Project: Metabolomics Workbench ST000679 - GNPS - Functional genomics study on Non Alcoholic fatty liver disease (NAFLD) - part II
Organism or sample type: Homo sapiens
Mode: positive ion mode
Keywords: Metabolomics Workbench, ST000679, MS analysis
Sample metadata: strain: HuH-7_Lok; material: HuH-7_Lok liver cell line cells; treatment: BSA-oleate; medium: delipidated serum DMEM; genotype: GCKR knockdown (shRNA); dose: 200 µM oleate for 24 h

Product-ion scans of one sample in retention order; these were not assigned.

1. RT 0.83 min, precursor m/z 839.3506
839.3537(3808);
455.1714(482);
454.1758(404);
453.1671(9999);
425.1488(5136)

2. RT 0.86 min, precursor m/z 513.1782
513.1790(9999);
496.3785(132);
495.3216(171);
455.1554(137);
453.1610(3613);
437.1901(170);
415.2131(559);
379.1073(630);
327.1999(129);
319.0865(643);
289.0761(286);
281.1392(155);
275.0611(146);
259.0682(125);
245.0316(130);
233.0476(209);
229.0511(126);
215.0377(209);
191.0399(147);
185.0104(201);
119.0872(222);
99.0921(389);
98.9225(109)

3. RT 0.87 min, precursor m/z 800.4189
800.4203(5112);
453.1630(354);
432.2401(3654);
415.2143(9999);
386.2116(3037);
369.1843(5605);
313.1178(1176);
281.1419(602);
135.0802(370);
119.0858(1084)

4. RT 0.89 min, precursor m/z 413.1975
413.2010(9999);
396.3060(461);
395.2559(348);
395.1942(209);
395.1829(181);
368.3183(606);
353.1544(316);
353.0499(514);
352.9372(198);
351.2872(197);
350.3154(794);
333.2815(518);
331.1360(153);
321.2650(176);
301.1407(256);
279.1220(4253);
263.1270(1018);
261.1215(306);
151.0764(448);
135.0789(562);
133.0648(4987);
129.0505(303);
119.0868(1217);
115.0733(233);
111.0416(200);
105.0719(507);
91.0568(171);
88.1089(309);
59.0619(388)

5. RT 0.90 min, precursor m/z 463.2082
446.2553(1252);
446.2210(716);
446.1209(1038);
445.2514(500);
445.2135(375);
430.0873(474);
428.3200(561);
422.1799(5062);
421.1919(1182);
418.2189(935);
417.2241(519);
403.2053(476);
381.1048(909);
380.9631(463);
380.1985(528);
365.1526(453);
365.1338(809);
342.9865(1098);
342.0189(564);
331.2762(431);
120.0923(483);
119.0840(721);
59.0876(397);
59.0627(9999)

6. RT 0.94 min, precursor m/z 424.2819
424.2838(9999);
407.3545(165);
407.3318(551);
407.1594(3794);
389.3306(135);
351.0985(2534);
336.1889(175);
303.2245(226);
295.0327(556);
239.1535(222);
239.1399(127);
195.1211(344);
175.0181(365);
59.0635(234)

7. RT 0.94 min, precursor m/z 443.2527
443.2566(9999);
398.2140(143);
398.1972(200);
383.2679(153);
383.0399(153);
342.1309(96);
323.1886(117);
301.1434(135);
264.1333(401);
263.1256(221);
135.0817(151);
133.0638(105);
121.0041(150);
119.0851(1454);
107.0829(94);
88.1137(98);
60.0653(91);
59.0620(2971)

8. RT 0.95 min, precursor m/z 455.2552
455.2556(9999);
453.7353(106);
438.3484(175);
438.2485(94);
402.3512(190);
88.1151(96);
59.0626(1695)

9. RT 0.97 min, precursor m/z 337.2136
337.2175(9999);
279.1015(222);
279.0869(345);
277.1551(332);
221.1162(382);
187.1088(221);
159.1206(252);
133.0651(423);
59.0625(6142)

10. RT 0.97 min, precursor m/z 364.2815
364.2816(9999);
347.2838(989);
347.2399(456);
329.2649(296);
329.2472(556);
329.2015(408);
322.2377(293);
311.2497(685);
251.0503(259);
247.2319(257);
225.0923(245);
197.1923(1089);
149.0230(249);
119.0729(446);
88.1130(7880)

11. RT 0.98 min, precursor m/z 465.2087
465.2030(9999);
447.3560(193);
424.2823(125);
405.1591(1409);
397.2055(121);
385.2998(405);
385.2818(448);
382.1979(60);
349.1017(756);
349.0777(171);
301.1386(622);
242.9914(190);
186.9939(166);
184.0697(165);
175.0137(181);
136.9458(71);
133.1048(140);
69.0476(76);
59.0626(914)

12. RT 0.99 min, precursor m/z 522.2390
505.2227(5869);
449.1478(9999);
393.0934(3432);
385.1781(477);
337.0251(496);
337.0124(390);
265.1069(415);
244.2675(598);
105.0696(843);
88.1137(342)
